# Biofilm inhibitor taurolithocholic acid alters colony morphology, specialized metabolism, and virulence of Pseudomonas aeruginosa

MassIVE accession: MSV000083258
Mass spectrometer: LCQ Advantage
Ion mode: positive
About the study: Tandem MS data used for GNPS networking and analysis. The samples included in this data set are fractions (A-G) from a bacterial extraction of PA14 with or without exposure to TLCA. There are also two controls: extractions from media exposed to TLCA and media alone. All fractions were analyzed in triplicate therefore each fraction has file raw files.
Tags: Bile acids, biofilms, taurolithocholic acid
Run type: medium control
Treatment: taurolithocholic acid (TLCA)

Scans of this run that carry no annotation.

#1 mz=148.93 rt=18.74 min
148.84 = 999 | 147.15 = 16 | 134.89 = 33 | 132.88 = 26 | 130.47 = 15 | 120.76 = 16 | 116.45 = 25 | 106.74 = 24 | 104.88 = 12 | 100.67 = 36 | 99.88 = 59 | 85.75 = 77 | 73.31 = 12

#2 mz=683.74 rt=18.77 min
625.92 = 84 | 484.13 = 68 | 459.73 = 131 | 453.60 = 41 | 446.14 = 60 | 444.52 = 24 | 428.72 = 999 | 371.81 = 65 | 358.36 = 435 | 354.90 = 76

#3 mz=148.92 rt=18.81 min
148.86 = 999 | 134.81 = 30 | 131.61 = 10 | 130.74 = 19 | 121.71 = 44 | 120.60 = 27 | 109.03 = 7 | 106.81 = 39 | 99.88 = 17 | 86.55 = 16 | 85.75 = 99

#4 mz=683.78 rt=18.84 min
683.55 = 36 | 667.57 = 210 | 623.03 = 80 | 594.52 = 66 | 582.53 = 32 | 488.76 = 51 | 460.45 = 138 | 428.71 = 999 | 386.29 = 78 | 372.43 = 95 | 358.36 = 459 | 341.76 = 44 | 298.80 = 37 | 284.47 = 40

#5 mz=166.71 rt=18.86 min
166.87 = 999 | 162.93 = 37 | 148.84 = 746 | 147.89 = 15 | 138.65 = 84 | 120.87 = 208 | 119.79 = 401 | 106.89 = 54 | 104.85 = 9 | 93.86 = 19 | 87.95 = 21 | 55.91 = 13

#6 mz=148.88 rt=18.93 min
148.85 = 999 | 147.22 = 12 | 135.16 = 17 | 132.97 = 46 | 130.78 = 14 | 121.95 = 47 | 116.58 = 30 | 106.87 = 18 | 104.88 = 32 | 100.65 = 14 | 99.11 = 11 | 93.88 = 12 | 86.89 = 10 | 85.75 = 96

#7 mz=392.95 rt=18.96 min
280.76 = 260 | 279.70 = 999 | 278.68 = 456 | 277.96 = 21 | 262.15 = 98 | 261.24 = 400 | 260.10 = 230 | 259.12 = 38 | 194.50 = 10 | 181.63 = 46 | 180.74 = 65 | 175.32 = 15 | 168.51 = 52 | 167.71 = 273 | 166.68 = 580 | 163.70 = 11 | 162.79 = 31 | 150.78 = 55 | 149.89 = 378 | 148.87 = 863 | 112.92 = 68 | 112.12 = 20

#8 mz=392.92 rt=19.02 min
280.59 = 59 | 279.67 = 999 | 278.74 = 481 | 277.95 = 83 | 262.27 = 14 | 261.40 = 392 | 260.51 = 316 | 259.60 = 106 | 181.44 = 22 | 180.61 = 80 | 168.65 = 31 | 167.57 = 234 | 166.68 = 356 | 166.03 = 16 | 163.94 = 43 | 162.86 = 32 | 150.96 = 33 | 149.88 = 585 | 148.87 = 679 | 113.58 = 70 | 112.46 = 41

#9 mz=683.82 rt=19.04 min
683.99 = 58 | 651.06 = 28 | 562.52 = 18 | 488.85 = 34 | 460.35 = 128 | 446.07 = 15 | 429.35 = 40 | 428.74 = 999 | 414.75 = 28 | 389.69 = 51 | 386.42 = 39 | 372.31 = 77 | 358.28 = 330 | 354.82 = 73 | 342.24 = 25 | 312.82 = 22 | 299.02 = 13 | 298.22 = 120 | 284.75 = 41 | 268.89 = 12 | 238.37 = 95

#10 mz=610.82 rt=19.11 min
610.72 = 156 | 592.53 = 258 | 577.15 = 28 | 576.32 = 134 | 567.76 = 21 | 418.21 = 37 | 387.35 = 49 | 386.43 = 419 | 385.29 = 50 | 372.24 = 201 | 370.76 = 128 | 354.76 = 999 | 354.14 = 54 | 312.66 = 23 | 298.52 = 82 | 285.57 = 55 | 284.75 = 38

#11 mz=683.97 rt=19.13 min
683.93 = 22 | 650.40 = 16 | 460.19 = 120 | 444.40 = 33 | 428.71 = 999 | 405.07 = 14 | 386.56 = 51 | 372.72 = 60 | 370.44 = 29 | 358.92 = 28 | 358.25 = 227 | 356.33 = 14 | 355.71 = 21 | 354.78 = 41 | 340.10 = 57 | 298.30 = 63 | 294.91 = 32 | 284.77 = 23 | 252.65 = 46 | 238.54 = 29 | 224.62 = 22

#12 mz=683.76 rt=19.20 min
585.06 = 25 | 562.78 = 19 | 547.80 = 40 | 488.72 = 13 | 468.94 = 76 | 460.32 = 334 | 444.66 = 91 | 428.84 = 999 | 428.11 = 105 | 418.25 = 57 | 398.72 = 15 | 386.19 = 54 | 377.33 = 29 | 372.71 = 227 | 370.59 = 123 | 358.44 = 615 | 357.54 = 29 | 354.89 = 29 | 314.59 = 62 | 238.59 = 160 | 237.69 = 35 | 224.87 = 105
